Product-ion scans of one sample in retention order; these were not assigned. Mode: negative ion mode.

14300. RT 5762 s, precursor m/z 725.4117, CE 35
235.2862|0.07
277.1503|0.09
412.0857|0.05
415.2812|0.06
637.7093|0.07
666.8071|0.05
679.4499|0.78
680.3581|1.00
707.8611|0.05
708.9028|0.07

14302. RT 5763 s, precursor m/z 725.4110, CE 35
277.2697|0.13
679.2658|1.00
707.0742|0.04

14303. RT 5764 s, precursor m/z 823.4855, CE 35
762.0008|0.14
762.6115|1.00
763.6123|0.38
777.9672|0.05
786.5345|0.10
795.7664|0.06
804.5833|0.08
805.4924|0.13
806.2496|0.08
807.2642|0.08

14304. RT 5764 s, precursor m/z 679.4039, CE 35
277.3245|1.00
278.1771|0.48
402.2553|0.25
415.4368|0.12
419.3110|0.12
482.3425|0.11
514.2242|0.16
558.3496|0.15
634.3489|0.13
636.2888|0.30

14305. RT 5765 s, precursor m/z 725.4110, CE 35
402.3925|0.06
679.3828|0.33
680.3472|1.00
708.3058|0.22

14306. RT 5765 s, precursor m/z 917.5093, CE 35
371.6872|0.68
565.1469|1.00
605.6209|0.37
748.9523|0.44
753.7894|0.41
790.8680|0.82
871.4864|0.71
872.8041|0.87
898.7267|0.41
899.6555|0.33

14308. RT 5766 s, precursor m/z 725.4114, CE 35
277.3264|0.19
565.6865|0.05
679.2739|1.00
707.3350|0.05

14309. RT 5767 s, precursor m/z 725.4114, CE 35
277.3264|0.11
387.3193|0.05
402.3094|0.04
512.8849|0.04
679.3113|0.61
680.3317|1.00
681.5247|0.05

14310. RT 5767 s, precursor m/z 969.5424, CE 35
689.2532|0.52
723.4824|0.44
818.0556|0.24
837.3001|0.16
841.4232|0.25
842.4371|0.24
896.9249|0.22
922.8979|0.36
925.4496|0.37
951.2131|1.00

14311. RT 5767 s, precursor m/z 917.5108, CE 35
334.2599|0.25
340.2629|0.34
419.3771|0.70
665.7390|0.22
689.7221|0.29
771.5893|0.61
879.8545|0.21
895.7326|0.36
899.1301|1.00
900.7035|0.35

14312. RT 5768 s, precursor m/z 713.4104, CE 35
251.2904|0.05
459.4990|0.04
629.6061|0.04
667.2878|1.00
669.3158|0.05
695.4147|0.16

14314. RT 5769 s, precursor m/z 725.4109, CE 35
277.2650|0.09
401.3218|0.06
578.5339|0.05
679.2697|1.00
707.3900|0.10

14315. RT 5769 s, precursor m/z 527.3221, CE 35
235.0180|0.04
443.0987|0.27
509.3468|1.00
510.2910|0.45

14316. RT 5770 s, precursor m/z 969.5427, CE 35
431.2606|0.13
675.3084|0.34
701.4020|0.50
710.2000|0.32
716.6779|0.13
811.2522|0.14
925.6907|1.00
939.4453|0.13
952.1299|0.25

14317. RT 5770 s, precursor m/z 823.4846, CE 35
415.8766|0.16
472.3889|0.15
763.4208|1.00
764.5068|0.39
778.5540|0.14
790.1227|0.12
804.2075|0.17
806.4329|0.16
807.0888|0.23
808.6504|0.15

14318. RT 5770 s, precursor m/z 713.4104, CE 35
385.1443|0.11
388.4209|0.05
459.3823|0.10
460.5107|0.05
667.3043|1.00
681.6658|0.07

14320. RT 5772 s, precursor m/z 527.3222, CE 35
245.0359|0.05
277.3379|0.05
295.2690|0.09
393.4044|0.09
443.0272|0.05
455.5569|0.05
483.3517|0.11
509.4791|1.00
510.3839|0.93
511.4408|0.17

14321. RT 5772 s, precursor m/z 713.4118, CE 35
297.1653|0.07
357.2487|0.06
387.4720|0.06
391.3032|0.07
459.4659|0.17
625.4480|0.05
645.6339|0.07
659.6876|0.06
667.2293|1.00
694.8582|0.06

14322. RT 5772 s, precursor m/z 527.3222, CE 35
374.3297|0.09
431.4988|0.08
444.4175|0.23
482.0611|0.10
483.8528|0.17
486.1482|0.12
492.0037|0.09
509.8115|0.10
510.4557|1.00
511.3549|0.37

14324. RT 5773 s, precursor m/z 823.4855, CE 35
494.3043|0.20
567.4756|0.16
762.0455|0.39
763.5690|1.00
764.6111|0.17
778.2307|0.23
780.3373|0.21
788.6683|0.24
805.6751|0.32
806.7060|0.46

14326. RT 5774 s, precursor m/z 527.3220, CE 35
277.3166|0.04
443.0767|0.08
462.8894|0.05
481.5318|0.07
483.0279|0.16
509.3785|1.00
510.2523|0.27

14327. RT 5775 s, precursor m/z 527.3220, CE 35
312.2576|0.08
442.9908|0.15
444.0771|0.09
462.0580|0.08
482.2873|0.05
499.2723|0.07
509.7454|0.15
510.4775|1.00
511.2867|0.74
514.1928|0.08

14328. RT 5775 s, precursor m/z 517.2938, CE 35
304.0728|0.10
463.3307|1.00
471.4654|0.16
473.5551|0.19
482.0827|0.16
499.4152|0.39
500.1155|0.12
500.8843|0.16
501.6555|0.12
503.5948|0.08

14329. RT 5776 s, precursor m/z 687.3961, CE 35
279.3039|0.46
445.7954|0.14
454.0787|0.12
515.0305|0.19
619.6750|0.08
623.1096|0.13
640.7778|0.17
641.5823|1.00
642.9688|0.17
669.1711|0.19

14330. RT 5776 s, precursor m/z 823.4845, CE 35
494.2949|0.54
580.8292|0.17
763.4255|0.93
764.7067|0.57
777.4003|0.20
778.2798|0.29
780.5760|0.17
787.6356|0.19
788.6429|1.00
806.5298|0.17

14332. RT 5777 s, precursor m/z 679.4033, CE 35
235.1863|0.04
253.1500|0.07
277.2434|1.00
401.3919|0.29
419.2028|0.16
512.9845|0.15
633.2321|0.12
635.2962|0.99
661.7864|0.05

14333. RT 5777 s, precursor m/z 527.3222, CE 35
299.3435|0.61
324.0209|0.41
393.1833|0.22
396.1748|0.37
401.2254|0.40
421.3451|0.23
492.1408|0.36
509.3461|0.36
510.3929|1.00
511.2805|1.00

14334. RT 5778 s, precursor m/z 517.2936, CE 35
427.2340|0.13
429.2567|0.14
457.1655|0.16
463.3742|1.00
471.3788|0.18
473.2111|0.39
479.4565|0.17
499.3275|0.68
501.1727|0.37
511.4517|0.18

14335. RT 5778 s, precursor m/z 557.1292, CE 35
349.0823|0.08
497.1806|0.04
513.2269|1.00
539.0140|0.05

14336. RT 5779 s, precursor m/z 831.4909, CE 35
537.4804|1.00
555.4297|0.06
575.3292|0.43
576.2822|0.11
705.8525|0.06
719.6057|0.14
733.4124|0.14
761.3344|0.06
785.1460|0.06
792.6675|0.08

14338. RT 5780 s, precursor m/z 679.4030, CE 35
253.1576|0.09
277.3393|0.87
401.1979|0.29
419.1678|0.22
513.2092|0.18
557.0270|0.06
575.3055|0.11
615.3275|0.05
632.9927|0.09
635.2438|1.00

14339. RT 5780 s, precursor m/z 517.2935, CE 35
355.1414|0.14
376.1597|0.18
435.3664|0.11
439.4944|0.20
457.4551|0.12
463.4476|1.00
471.2178|0.24
473.4247|0.21
475.5225|0.12
499.1096|0.82

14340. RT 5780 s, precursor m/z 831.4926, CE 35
537.4630|1.00
575.4684|0.52
576.3414|0.13
609.4257|0.09
722.8130|0.09
733.4768|0.12
747.7520|0.08
761.6976|0.08
784.4689|0.12
785.2416|0.12

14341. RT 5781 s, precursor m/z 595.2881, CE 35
222.8173|0.48
241.0185|0.69
255.3157|0.20
279.1451|0.43
315.1010|1.00
333.1030|0.15
531.1300|0.16
551.3968|0.28
577.4197|0.13
578.5602|0.19

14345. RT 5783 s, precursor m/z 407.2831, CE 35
343.3836|0.09
389.3272|1.00

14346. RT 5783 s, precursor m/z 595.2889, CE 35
223.1091|0.36
241.0006|1.00
279.2548|0.64
315.1636|0.69
333.1713|0.16
530.9756|0.19
549.3859|0.18
551.2422|0.16
576.5146|0.10
577.4408|0.53

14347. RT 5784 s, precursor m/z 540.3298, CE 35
295.0457|0.08
480.3244|1.00
494.3558|0.17
495.5278|0.07
521.8821|0.07

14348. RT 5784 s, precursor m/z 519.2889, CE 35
265.1594|0.05
457.4113|0.05
475.4236|0.25
476.4982|0.07
501.4406|1.00
502.5314|0.21
503.4720|0.17
504.2776|0.18

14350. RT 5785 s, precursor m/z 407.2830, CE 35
343.3307|0.09
389.3407|1.00

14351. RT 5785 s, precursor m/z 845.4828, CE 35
553.5303|0.17
681.4656|0.06
699.5395|1.00
781.0070|0.24

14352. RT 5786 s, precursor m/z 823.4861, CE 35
473.2206|0.08
511.4573|0.08
545.3392|0.07
552.4298|0.07
672.5685|0.09
762.2706|0.97
763.4786|1.00
764.8370|0.11
777.4490|0.07
805.3588|0.13

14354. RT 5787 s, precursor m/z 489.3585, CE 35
427.4923|1.00
445.4589|0.16

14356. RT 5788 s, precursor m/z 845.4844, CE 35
535.6235|0.05
553.5341|0.19
681.5768|0.06
699.5426|1.00
781.0917|0.15

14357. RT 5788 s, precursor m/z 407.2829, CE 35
343.3243|0.08
389.3481|1.00

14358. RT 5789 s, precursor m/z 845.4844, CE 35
535.6180|0.05
553.5645|0.15
554.5693|0.05
681.4927|0.06
699.5418|1.00
700.6086|0.53

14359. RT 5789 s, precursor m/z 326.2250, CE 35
135.0470|1.00
173.9890|0.25
175.0882|0.15
184.0466|0.04
185.0668|0.05
189.0905|0.19
242.2290|0.34
257.3149|0.36

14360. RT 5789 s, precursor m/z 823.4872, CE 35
483.0609|0.06
493.4555|0.08
504.2805|0.06
744.1870|0.08
762.4097|0.89
763.5744|1.00
779.3207|0.06
786.5968|0.16
787.6238|0.16
805.6290|0.17

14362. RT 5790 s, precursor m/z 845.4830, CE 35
553.5554|0.17
681.5695|0.06
699.5154|1.00
781.1059|0.09

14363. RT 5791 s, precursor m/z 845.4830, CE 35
535.6279|0.04
553.5360|0.14
554.6883|0.06
681.6157|0.06
699.5849|1.00
700.5268|0.42

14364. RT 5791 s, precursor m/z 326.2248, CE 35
134.9380|1.00
174.0710|0.31
175.0659|0.11
189.0871|0.25
242.1141|0.38
257.3170|0.28
258.2075|0.07
307.8040|0.08

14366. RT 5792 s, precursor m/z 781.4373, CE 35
221.1776|0.05
252.9742|0.05
277.3009|0.18
457.2411|0.14
717.3758|0.06
735.5125|1.00
762.7231|0.09
763.5788|0.08

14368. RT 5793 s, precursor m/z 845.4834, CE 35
553.5095|0.14
554.5507|0.06
681.5699|0.06
699.5386|1.00
700.6490|0.40

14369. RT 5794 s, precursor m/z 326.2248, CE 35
135.0068|1.00
174.0008|0.28
175.0055|0.09
189.0674|0.14
242.1954|0.25
256.2615|0.04
257.1699|0.30

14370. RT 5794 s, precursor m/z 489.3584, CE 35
427.3945|1.00
445.4619|0.15

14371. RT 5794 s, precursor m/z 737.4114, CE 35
277.2837|0.07
513.2052|0.05
691.2572|1.00

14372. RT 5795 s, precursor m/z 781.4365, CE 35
277.0846|0.09
457.1666|0.08
475.1252|0.06
717.6008|0.05
735.4700|1.00
737.7606|0.06
762.7917|0.11

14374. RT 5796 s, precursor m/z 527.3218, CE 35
445.3902|0.05
459.7223|0.05
478.0878|0.05
497.2866|0.04
509.2988|1.00
510.4017|0.52
511.6728|0.08

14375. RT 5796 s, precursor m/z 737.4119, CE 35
277.3396|0.05
607.1843|0.07
690.6245|0.07
691.2857|1.00

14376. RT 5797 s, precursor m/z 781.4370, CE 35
221.1430|0.05
457.2687|0.18
717.5790|0.15
727.8232|0.04
735.3990|1.00
736.0287|0.11
762.7498|0.11
763.6462|0.24

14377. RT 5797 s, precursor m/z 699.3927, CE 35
325.3670|0.16
370.3642|0.44
461.3713|0.24
515.2959|0.21
553.5629|0.72
615.2282|0.17
652.7108|0.23
672.8673|0.15
681.4644|1.00
683.6469|0.27

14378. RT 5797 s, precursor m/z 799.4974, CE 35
311.3548|0.04
413.4227|0.53
431.4692|0.37
487.3943|0.88
505.4073|1.00
666.4803|0.05
725.4708|0.10

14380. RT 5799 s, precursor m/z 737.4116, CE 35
691.2626|1.00

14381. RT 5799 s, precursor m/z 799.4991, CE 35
311.3489|0.07
413.4123|0.40
431.4526|0.28
487.4481|0.79
505.4509|1.00
725.4570|0.09

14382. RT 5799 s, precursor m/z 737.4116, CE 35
607.6255|0.04
691.7060|0.18
692.4003|1.00

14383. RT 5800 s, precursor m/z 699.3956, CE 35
328.9927|0.30
419.2629|0.26
461.3014|0.22
473.2653|0.29
518.2709|0.20
553.4220|1.00
655.0506|0.23
667.7126|0.28
681.5485|0.88
683.3752|0.31

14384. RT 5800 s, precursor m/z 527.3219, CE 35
480.1058|0.05
483.4239|0.12
509.3339|1.00
510.2792|0.38

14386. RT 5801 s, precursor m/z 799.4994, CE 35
311.3438|0.04
413.3605|0.69
431.3545|0.36
487.4636|1.00
505.4462|1.00
725.5379|0.08

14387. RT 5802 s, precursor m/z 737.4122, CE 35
277.2921|0.04
691.2001|0.06
692.2683|1.00

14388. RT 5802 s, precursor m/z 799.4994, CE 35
311.2981|0.11
413.3922|0.37
414.3360|0.15
431.3956|0.29
432.4510|0.15
487.3672|0.84
488.4883|0.41
505.3793|1.00
506.3801|0.40
725.9821|0.06

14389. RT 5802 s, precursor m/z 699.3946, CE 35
279.2658|1.00
369.2443|0.28
375.1683|0.46
446.2001|0.20
547.5344|0.20
553.5734|0.29
597.3975|0.21
637.3397|0.35
681.4477|0.20
683.9422|0.42

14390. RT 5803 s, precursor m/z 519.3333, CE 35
371.3322|0.06
439.4114|0.09
441.3974|0.04
457.4062|1.00
475.4039|0.37
476.4097|0.04
501.4174|0.42
503.4795|0.15
504.4713|0.05

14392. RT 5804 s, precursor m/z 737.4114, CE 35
277.1865|0.05
510.2197|0.05
692.1968|1.00

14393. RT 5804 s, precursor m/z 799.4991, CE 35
413.3109|0.41
414.3276|0.27
431.4130|0.24
432.4056|0.15
487.3293|0.91
488.4290|0.53
505.3641|1.00
506.4312|0.54
725.6197|0.09
726.5803|0.07

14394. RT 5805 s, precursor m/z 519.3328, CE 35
265.1629|0.08
413.5056|0.15
439.4554|0.10
457.4598|1.00
463.4671|0.06
465.4416|0.09
475.4825|0.50
501.3964|0.53
502.6046|0.13
503.4929|0.18

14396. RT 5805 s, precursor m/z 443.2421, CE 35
146.1075|0.16
292.8961|0.36
353.3110|0.23
355.2130|0.30
387.3836|1.00
389.2556|0.53
399.4713|0.87
401.2386|0.14
407.3332|0.17
425.3295|0.55

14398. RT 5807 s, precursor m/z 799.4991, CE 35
311.2843|0.11
413.4268|0.42
414.4435|0.23
431.3029|0.23
432.4596|0.15
487.4001|0.97
488.3527|0.60
505.3516|1.00
506.3330|0.55
726.6979|0.08

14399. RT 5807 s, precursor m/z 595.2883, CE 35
223.1119|0.56
240.9654|0.65
279.3366|0.33
315.1337|1.00
333.1362|0.16
489.5626|0.09
531.0010|0.17
549.4561|0.26
576.6990|0.18
577.4188|0.13

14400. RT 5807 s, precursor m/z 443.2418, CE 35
337.3386|0.21
357.3606|0.11
371.1750|0.13
387.3141|1.00
389.3234|0.32
397.3092|0.18
398.4142|0.12
399.3063|0.57
407.1299|0.20
424.7078|0.73

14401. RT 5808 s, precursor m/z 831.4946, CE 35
518.9176|0.10
537.3722|1.00
575.5227|0.87
576.3464|0.14
651.3132|0.08
693.5328|0.15
733.3505|0.21
733.9932|0.09
745.2739|0.08
773.3846|0.17

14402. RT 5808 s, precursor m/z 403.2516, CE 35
148.9711|0.21
258.9846|0.14
339.3197|0.20
359.6996|0.33
367.1339|0.23
373.0355|0.14
381.1684|0.13
384.6922|0.28
385.4393|0.70
387.4402|1.00

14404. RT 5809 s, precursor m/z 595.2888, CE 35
223.0179|0.25
241.1055|0.73
279.2617|0.62
315.0880|1.00
501.3100|0.10
531.0964|0.29
551.0997|0.12
575.2065|0.11
577.1176|0.14
578.4095|0.11

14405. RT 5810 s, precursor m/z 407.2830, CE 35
343.3246|0.05
389.3333|1.00

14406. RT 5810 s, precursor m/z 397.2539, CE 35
194.9992|0.26
279.2072|0.69
309.2570|0.40
335.3586|0.87
343.3176|1.00
353.2791|0.88
361.2857|0.30
367.3852|0.22
378.8779|0.47
380.4218|0.31

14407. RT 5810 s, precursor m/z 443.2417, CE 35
285.2579|0.21
293.0768|0.21
339.2471|0.21
353.3644|0.55
387.4222|0.98
389.3945|0.20
397.1950|0.28
399.4197|1.00
407.3576|0.37
425.5102|0.54

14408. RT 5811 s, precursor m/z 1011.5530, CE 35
751.5029|0.44
758.8127|0.42
867.4395|1.00
935.8140|0.44
965.1832|0.49
973.5382|0.57
978.6282|0.57
982.2678|0.61
992.5735|0.74
993.6152|0.44

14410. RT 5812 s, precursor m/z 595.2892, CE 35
223.0949|0.26
240.9603|0.65
279.3268|0.50
293.3405|0.14
315.0887|1.00
333.1773|0.24
531.0383|0.32
549.3974|0.19
551.4967|0.12
577.0444|0.19

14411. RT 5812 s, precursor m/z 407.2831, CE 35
389.3686|1.00

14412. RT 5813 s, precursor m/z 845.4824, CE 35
553.5711|0.14
681.4921|0.06
699.5173|1.00
780.9849|0.29

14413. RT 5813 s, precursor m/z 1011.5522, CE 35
572.2262|0.35
635.0474|1.00
704.0202|0.77
705.1638|0.68
766.0225|0.58
782.4680|0.36
829.7557|0.45
949.6943|0.49
993.5956|0.92
1007.0376|0.86

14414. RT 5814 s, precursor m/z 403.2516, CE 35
149.0665|0.15
151.0061|0.09
152.8895|0.19
159.0218|0.11
313.2665|0.09
317.2042|0.08
367.3839|0.08
385.3457|0.75
386.3206|0.07
387.4106|1.00

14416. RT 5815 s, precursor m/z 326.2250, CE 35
135.0413|1.00
174.1306|0.23
175.0792|0.14
183.0847|0.06
189.0170|0.14
242.2122|0.27
257.2402|0.28
258.1284|0.04
282.0152|0.05

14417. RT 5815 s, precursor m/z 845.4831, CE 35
553.5567|0.17
681.6013|0.05
699.5467|1.00
781.0093|0.17

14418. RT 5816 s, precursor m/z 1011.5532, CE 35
754.2405|0.72
756.5183|0.50
759.6725|0.59
785.1272|0.50
837.4272|1.00
863.5181|0.37
927.6525|0.63
935.6968|0.60
977.6060|0.87
994.2207|0.68

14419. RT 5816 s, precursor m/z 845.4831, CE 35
535.6255|0.04
553.5381|0.16
554.5164|0.05
699.5563|1.00
700.5751|0.39

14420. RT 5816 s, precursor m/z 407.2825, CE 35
343.3969|0.06
389.3392|1.00

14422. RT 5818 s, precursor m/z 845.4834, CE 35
535.6079|0.05
553.4888|0.16
681.6415|0.07
699.6212|1.00
781.0267|0.11

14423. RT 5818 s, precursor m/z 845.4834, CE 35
553.5621|0.13
554.6437|0.05
681.5436|0.07
699.5569|1.00
700.5573|0.45

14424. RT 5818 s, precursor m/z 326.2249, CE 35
135.0474|1.00
174.0861|0.23
175.0940|0.13
176.0504|0.04
189.1787|0.12
202.0992|0.05
203.7726|0.06
242.0995|0.14
257.1628|0.21
309.2456|0.05

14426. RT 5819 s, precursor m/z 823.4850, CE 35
402.0093|0.28
494.3898|0.17
498.7329|0.20
578.4713|0.28
763.5839|1.00
764.6014|0.34
778.4465|0.45
786.7597|0.33
787.7029|0.63
805.6416|0.25

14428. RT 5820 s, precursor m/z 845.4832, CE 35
535.5400|0.05
553.5762|0.17
554.5575|0.07
681.5899|0.06
699.5595|1.00
700.5334|0.38

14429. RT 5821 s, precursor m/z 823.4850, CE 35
736.6464|0.37
738.5549|0.31
749.4340|0.56
761.6026|0.25
763.5139|0.90
764.2390|0.44
777.7980|0.51
781.1190|0.38
787.4780|1.00
788.5576|0.59

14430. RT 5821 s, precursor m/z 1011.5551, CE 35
682.5075|0.28
685.5790|0.12
879.7594|0.20
944.3964|0.14
952.6479|0.30
976.6368|0.11
989.8009|0.93
992.9805|0.15
993.5834|0.26
994.3187|1.00

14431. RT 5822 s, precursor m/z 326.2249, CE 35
135.0504|1.00
173.9952|0.17
175.0991|0.10
184.0001|0.07
189.1371|0.24
242.1734|0.16
257.2701|0.36
258.2077|0.10
282.2979|0.12
308.2945|0.19

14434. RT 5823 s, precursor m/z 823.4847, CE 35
265.2948|0.21
545.1872|0.22
703.8908|0.19
762.4490|0.18
763.6777|1.00
764.5960|0.58
778.2217|0.45
786.4933|0.27
788.4177|0.75
806.0624|0.32

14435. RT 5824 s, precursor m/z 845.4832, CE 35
553.5589|0.07
554.5435|0.12
682.5420|0.05
699.7741|0.41
700.6219|1.00
701.6578|0.20

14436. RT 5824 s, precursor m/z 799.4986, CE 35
413.4073|0.56
431.3350|0.42
454.0196|0.06
487.3352|0.95
505.3745|1.00
707.4356|0.05
725.6086|0.09
781.2038|0.05

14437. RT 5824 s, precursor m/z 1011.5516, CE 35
680.6191|1.00
844.7755|0.44
868.0962|0.26
927.3500|0.42
932.5737|0.09
966.2814|0.46
968.4271|0.30
993.0935|0.84
994.3500|0.68

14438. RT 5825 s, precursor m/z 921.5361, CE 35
413.3287|0.06
415.2652|0.06
431.3234|0.05
487.5352|0.08
505.4022|0.11
507.3925|0.12
757.4873|0.11
775.6060|1.00

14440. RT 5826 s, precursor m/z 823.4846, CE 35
515.2029|0.06
592.6177|0.08
717.5009|0.06
762.4920|1.00
763.5729|0.32
777.0755|0.46
786.6957|0.05
787.8737|0.17
790.6115|0.13
805.2786|0.19

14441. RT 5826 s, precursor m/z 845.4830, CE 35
536.4621|0.04
553.5640|0.06
554.5474|0.11
682.6356|0.08
699.6915|0.27
700.5667|1.00
701.5728|0.23

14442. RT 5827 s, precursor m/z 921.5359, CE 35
413.3596|0.04
415.3644|0.05
505.3641|0.09
507.2059|0.10
757.4874|0.05
775.5966|1.00

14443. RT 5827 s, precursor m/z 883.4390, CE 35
573.5743|0.08
591.5159|0.11
719.5007|0.26
737.4954|1.00

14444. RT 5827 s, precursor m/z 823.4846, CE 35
279.1765|0.42
495.5560|0.21
765.1712|1.00
765.8349|0.38
778.3498|0.31
779.4024|0.91
780.9299|0.21
788.6301|0.73
789.3419|0.22
807.9501|0.34

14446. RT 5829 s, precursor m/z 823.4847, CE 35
637.0426|0.05
762.5621|1.00
763.5479|0.31
776.6599|0.16
777.5761|0.11
786.4783|0.10
787.9432|0.09
791.2708|0.06
804.6250|0.07
805.5845|0.17

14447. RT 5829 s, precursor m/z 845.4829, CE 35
553.5654|0.05
554.6016|0.11
682.6016|0.07
699.5743|0.19
700.5461|1.00
701.5369|0.25

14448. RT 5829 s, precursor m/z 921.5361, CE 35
431.4542|0.04
433.4137|0.08
487.5009|0.06
489.4824|0.06
505.4261|0.10
507.4119|0.10
757.6115|0.05
775.5278|1.00

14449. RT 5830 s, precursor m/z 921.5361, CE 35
431.3434|0.07
487.5085|0.05
488.7560|0.08
490.2457|0.08
505.5576|0.12
506.4587|0.07
507.5848|0.14
508.4082|0.05
775.5645|0.67
776.6714|1.00

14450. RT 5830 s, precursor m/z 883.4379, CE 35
573.6115|0.07
591.5676|0.08
719.5166|0.23
737.5110|1.00

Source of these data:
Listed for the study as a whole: Petroselinum crispum, blank sample
Acquired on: LTQ-FT (Thermo Fisher Scientific)
Sample: tissue: shoot; treatment: cultivation shelf grown; organism: Petroselinum crispum
Data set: LC-MS analysis of parsley
Repository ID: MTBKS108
